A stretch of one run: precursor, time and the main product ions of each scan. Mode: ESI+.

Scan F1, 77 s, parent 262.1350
[244.156, 100], [112.117, 43], [96.047, 24], [97.034, 23], [144.068, 21], [165.107, 15], [86.035, 13], [84.049, 11], [180.095, 11], [174.136, 10]

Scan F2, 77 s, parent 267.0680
[150.056, 100], [121.068, 25], [106.072, 20], [221.142, 18], [151.077, 12], [207.070, 11], [95.063, 10], [133.079, 10], [166.091, 10], [210.144, 9]

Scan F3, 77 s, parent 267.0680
[150.051, 100], [150.060, 82], [149.072, 18], [151.061, 16], [157.138, 15], [115.059, 11], [151.055, 11], [117.072, 10], [164.041, 10], [231.143, 8]

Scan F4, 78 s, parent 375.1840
[100.113, 100], [138.057, 33], [324.057, 19], [210.129, 13], [197.073, 13], [167.011, 12], [127.043, 9], [253.005, 9], [93.051, 9], [118.087, 7]

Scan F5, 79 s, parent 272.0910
[126.068, 100], [108.062, 20], [108.052, 15], [140.118, 8], [127.068, 7], [114.096, 6], [109.042, 6], [169.097, 5], [83.087, 4], [165.069, 4]

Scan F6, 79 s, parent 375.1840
[100.113, 100], [138.055, 16], [83.090, 15], [268.055, 11], [128.054, 9], [268.277, 8], [158.967, 8], [101.119, 7], [110.034, 7], [214.144, 7]

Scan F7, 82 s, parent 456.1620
[100.111, 100], [83.093, 18], [100.118, 17], [312.040, 16], [253.093, 11], [254.158, 11], [186.015, 9], [172.073, 9], [259.975, 8], [279.876, 8]

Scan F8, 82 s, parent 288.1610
[117.102, 100], [143.043, 13], [127.042, 8], [100.081, 7], [100.075, 6], [170.086, 6], [99.011, 5], [109.035, 5], [84.086, 5], [69.038, 4]

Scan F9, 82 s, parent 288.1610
[117.101, 100], [127.043, 39], [184.096, 32], [100.077, 27], [117.110, 27], [114.058, 25], [184.106, 17], [100.043, 16], [153.031, 15], [60.087, 13]

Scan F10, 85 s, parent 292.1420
[100.116, 100], [83.090, 18], [274.164, 17], [83.081, 16], [161.079, 15], [100.108, 14], [205.046, 13], [183.059, 12], [195.079, 9], [156.055, 8]

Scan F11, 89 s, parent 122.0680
[106.065, 100], [79.053, 57], [79.058, 50], [107.071, 49], [77.040, 37], [120.080, 22], [81.070, 17], [50.016, 15], [103.057, 9], [82.056, 8]

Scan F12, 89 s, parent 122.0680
[77.040, 100], [106.068, 93], [107.078, 86], [79.052, 60], [107.070, 38], [120.083, 38], [106.062, 31], [80.051, 20], [120.075, 19], [53.039, 15]

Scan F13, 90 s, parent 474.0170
[252.999, 100], [227.088, 20], [359.011, 19], [281.967, 17], [100.116, 16], [96.050, 15], [282.964, 15], [344.074, 14], [209.007, 11], [402.118, 10]

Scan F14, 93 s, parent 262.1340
[244.155, 100], [162.076, 15], [226.145, 15], [144.064, 14], [245.155, 9], [144.071, 8], [97.025, 7], [96.047, 7], [97.031, 7], [109.036, 5]

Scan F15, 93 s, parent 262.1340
[244.158, 100], [144.070, 19], [226.146, 12], [97.026, 12], [245.156, 9], [144.061, 8], [81.037, 7], [162.075, 7], [112.113, 6], [126.057, 6]

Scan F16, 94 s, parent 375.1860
[100.112, 100], [100.119, 19], [255.125, 16], [159.129, 13], [231.952, 12], [192.071, 7], [84.093, 6], [138.055, 5], [127.002, 5], [213.093, 5]

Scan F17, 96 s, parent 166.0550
[120.084, 100], [103.055, 100], [104.059, 29], [121.081, 20], [84.955, 15], [84.962, 13], [122.022, 10], [122.069, 9], [102.053, 8], [139.051, 7]

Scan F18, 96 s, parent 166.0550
[120.083, 100], [103.051, 27], [84.963, 19], [77.036, 17], [118.068, 17], [103.064, 17], [122.061, 11], [135.029, 11], [84.957, 9], [135.087, 7]

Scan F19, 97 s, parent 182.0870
[122.097, 100], [123.101, 17], [123.093, 10], [136.075, 10], [109.072, 8], [79.050, 6], [121.092, 5], [137.111, 5], [146.094, 5], [137.051, 4]

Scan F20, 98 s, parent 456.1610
[100.112, 100], [157.008, 15], [260.106, 15], [83.084, 12], [296.088, 10], [156.029, 7], [194.086, 7], [222.786, 7], [199.003, 6], [312.923, 6]

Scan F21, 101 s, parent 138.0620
[94.063, 100], [94.071, 67], [91.058, 40], [108.079, 40], [95.072, 35], [78.045, 34], [95.066, 30], [82.061, 27], [80.054, 23], [123.071, 23]

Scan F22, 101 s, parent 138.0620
[94.065, 100], [95.072, 73], [110.095, 57], [91.056, 42], [108.088, 30], [123.075, 30], [110.103, 28], [93.071, 26], [116.053, 22], [77.045, 22]

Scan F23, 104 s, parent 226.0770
[128.034, 100], [79.055, 19], [81.075, 19], [124.083, 15], [146.044, 12], [138.061, 10], [98.097, 10], [70.068, 10], [107.086, 10], [111.009, 9]

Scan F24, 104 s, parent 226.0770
[128.033, 100], [81.071, 37], [146.046, 30], [128.044, 25], [140.038, 15], [137.115, 14], [110.030, 12], [121.079, 11], [131.077, 11], [109.077, 11]

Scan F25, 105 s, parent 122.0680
[106.065, 100], [79.056, 90], [77.040, 79], [107.072, 77], [120.083, 47], [107.079, 35], [80.050, 11], [81.071, 10], [120.090, 10], [92.058, 6]

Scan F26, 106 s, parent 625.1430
[419.116, 100], [420.121, 24], [493.117, 17], [373.655, 15], [271.144, 15], [508.016, 13], [509.057, 12], [377.098, 12], [305.071, 11], [549.883, 11]

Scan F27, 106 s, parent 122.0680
[79.055, 100], [106.066, 77], [107.075, 57], [77.038, 53], [120.082, 23], [107.068, 20], [77.045, 16], [80.064, 7], [94.065, 7], [103.061, 6]

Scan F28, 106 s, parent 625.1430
[419.114, 100], [419.135, 31], [306.082, 28], [437.129, 24], [286.140, 22], [269.120, 18], [398.128, 12], [521.118, 12], [314.102, 11], [425.060, 10]

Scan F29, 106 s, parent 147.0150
[91.054, 100], [65.041, 21], [117.066, 17], [101.044, 12], [66.042, 7], [133.065, 6], [120.051, 5], [131.081, 5], [106.061, 4], [102.007, 4]

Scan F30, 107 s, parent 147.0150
[91.054, 100], [119.051, 20], [119.058, 18], [65.037, 17], [104.955, 16], [101.042, 16], [91.061, 16], [92.056, 14], [102.046, 12], [132.081, 11]

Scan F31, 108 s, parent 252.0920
[149.024, 100], [193.054, 71], [208.091, 12], [109.079, 10], [117.075, 8], [163.053, 6], [131.091, 6], [205.994, 6], [141.112, 6], [71.014, 5]

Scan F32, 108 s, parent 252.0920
[149.023, 100], [193.050, 32], [150.030, 21], [114.997, 8], [105.008, 7], [169.923, 7], [163.024, 6], [211.085, 6], [186.113, 6], [181.056, 6]

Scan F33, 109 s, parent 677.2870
[474.222, 100], [475.219, 16], [659.295, 16], [613.053, 8], [250.038, 8], [139.913, 7], [475.192, 7], [270.108, 7], [133.103, 7], [342.135, 7]

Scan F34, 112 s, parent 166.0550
[103.054, 100], [120.082, 83], [77.040, 15], [91.054, 10], [104.057, 8], [84.962, 7], [79.056, 6], [121.085, 6], [102.046, 4], [104.017, 4]

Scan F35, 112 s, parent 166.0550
[103.055, 100], [120.081, 96], [77.040, 13], [91.056, 9], [93.071, 8], [121.086, 5], [84.959, 4], [104.013, 4], [102.047, 4], [84.965, 3]

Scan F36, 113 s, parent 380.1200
[191.056, 100], [216.068, 80], [191.045, 61], [117.037, 57], [192.035, 46], [174.061, 28], [174.023, 23], [117.047, 22], [84.044, 15], [234.085, 15]

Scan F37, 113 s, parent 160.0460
[130.066, 100], [115.055, 42], [143.077, 20], [132.082, 14], [117.062, 13], [117.057, 11], [134.063, 11], [116.052, 7], [131.073, 7], [142.059, 6]

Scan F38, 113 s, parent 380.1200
[216.069, 100], [191.051, 99], [117.037, 67], [192.036, 41], [174.025, 25], [234.081, 24], [126.055, 21], [129.068, 20], [291.109, 19], [99.031, 17]

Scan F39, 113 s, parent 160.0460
[130.066, 100], [143.075, 33], [117.061, 31], [132.081, 29], [115.053, 23], [115.061, 18], [131.067, 12], [133.091, 7], [89.039, 7], [118.061, 6]

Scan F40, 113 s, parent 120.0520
[77.039, 100], [103.054, 85], [91.055, 33], [102.047, 11], [118.066, 8], [104.057, 6], [78.042, 3], [92.063, 2], [93.066, 2], [79.059, 2]

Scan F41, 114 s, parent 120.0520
[77.039, 100], [103.055, 77], [91.055, 35], [102.047, 8], [118.068, 4], [92.057, 4], [78.046, 3], [65.040, 2], [93.071, 2], [78.040, 2]

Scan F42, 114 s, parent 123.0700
[80.060, 100], [107.070, 95], [121.089, 41], [108.080, 34], [78.042, 32], [108.073, 28], [107.062, 24], [121.080, 20], [79.052, 19], [105.083, 18]

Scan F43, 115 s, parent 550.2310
[532.246, 100], [370.197, 50], [325.043, 33], [533.234, 29], [298.026, 27], [338.099, 22], [370.174, 22], [487.125, 21], [371.195, 19], [514.251, 16]

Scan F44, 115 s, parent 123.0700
[107.064, 100], [78.041, 90], [94.066, 75], [108.081, 75], [108.074, 69], [107.073, 67], [121.083, 64], [80.057, 55], [80.064, 34], [121.090, 23]

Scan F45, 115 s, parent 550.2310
[533.237, 100], [370.198, 63], [532.253, 57], [471.092, 43], [514.222, 38], [112.053, 37], [532.224, 37], [497.100, 34], [233.167, 31], [391.113, 29]

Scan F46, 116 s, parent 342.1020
[108.082, 100], [110.095, 81], [306.109, 64], [126.055, 55], [110.102, 51], [208.134, 39], [108.046, 27], [111.106, 25], [126.067, 23], [244.151, 23]

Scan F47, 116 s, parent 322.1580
[304.177, 100], [130.068, 38], [305.177, 35], [136.070, 26], [158.060, 22], [100.116, 21], [263.080, 19], [266.080, 18], [84.087, 16], [97.029, 15]

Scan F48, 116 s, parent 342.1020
[110.098, 100], [126.056, 82], [208.133, 54], [306.113, 49], [108.084, 43], [108.078, 38], [190.122, 34], [81.071, 21], [324.127, 21], [125.047, 18]

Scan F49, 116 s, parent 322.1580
[304.177, 100], [286.163, 31], [169.046, 23], [173.074, 23], [158.066, 21], [210.120, 18], [100.110, 16], [305.178, 15], [231.064, 14], [168.069, 12]

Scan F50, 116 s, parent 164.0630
[120.044, 100], [121.051, 61], [149.073, 24], [122.057, 22], [162.079, 12], [119.035, 11], [93.031, 10], [91.053, 9], [108.044, 8], [123.067, 6]

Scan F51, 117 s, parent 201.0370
[155.063, 100], [171.059, 39], [145.078, 29], [128.049, 27], [156.066, 22], [173.066, 18], [122.100, 16], [102.034, 15], [86.107, 14], [145.085, 14]

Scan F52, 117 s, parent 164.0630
[121.051, 100], [120.044, 88], [122.057, 27], [123.067, 15], [149.077, 13], [162.079, 13], [119.050, 13], [93.033, 10], [148.062, 10], [149.061, 8]

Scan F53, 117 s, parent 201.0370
[155.062, 100], [171.058, 84], [128.053, 50], [156.067, 20], [141.082, 19], [172.060, 17], [131.056, 14], [142.909, 13], [130.067, 13], [132.044, 12]

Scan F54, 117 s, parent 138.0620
[94.066, 100], [95.073, 54], [108.081, 29], [96.080, 19], [77.040, 18], [91.056, 15], [110.098, 12], [123.067, 11], [122.062, 9], [80.052, 9]

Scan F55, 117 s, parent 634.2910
[545.263, 100], [213.098, 49], [545.245, 48], [474.212, 39], [474.227, 30], [342.131, 28], [373.182, 25], [475.229, 24], [546.251, 22], [617.304, 19]

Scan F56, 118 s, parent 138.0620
[94.065, 100], [95.073, 57], [108.080, 23], [77.039, 16], [91.056, 14], [96.082, 12], [123.069, 10], [80.051, 10], [109.088, 9], [110.096, 9]

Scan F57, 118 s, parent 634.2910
[545.264, 100], [474.217, 80], [616.302, 43], [431.181, 27], [413.166, 20], [474.239, 19], [213.091, 14], [416.212, 13], [545.226, 12], [342.129, 12]

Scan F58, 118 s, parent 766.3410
[563.268, 100], [748.346, 53], [748.326, 27], [659.295, 22], [749.352, 22], [474.249, 21], [373.197, 15], [564.279, 11], [475.224, 10], [652.289, 9]

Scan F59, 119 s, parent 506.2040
[138.056, 100], [126.054, 82], [204.087, 44], [244.130, 41], [474.231, 29], [434.229, 28], [373.182, 26], [259.085, 23], [342.135, 22], [133.109, 22]

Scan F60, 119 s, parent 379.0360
[233.026, 100], [147.045, 94], [268.081, 20], [125.113, 15], [169.047, 14], [215.050, 14], [135.072, 11], [211.087, 10], [100.116, 8], [216.898, 8]

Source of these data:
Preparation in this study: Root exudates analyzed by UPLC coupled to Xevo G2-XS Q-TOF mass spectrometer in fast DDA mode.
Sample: run type: pooled QC
Project: CoverCrop RootExudates LCMS/MS DDA
Keywords: cover crops
Accession: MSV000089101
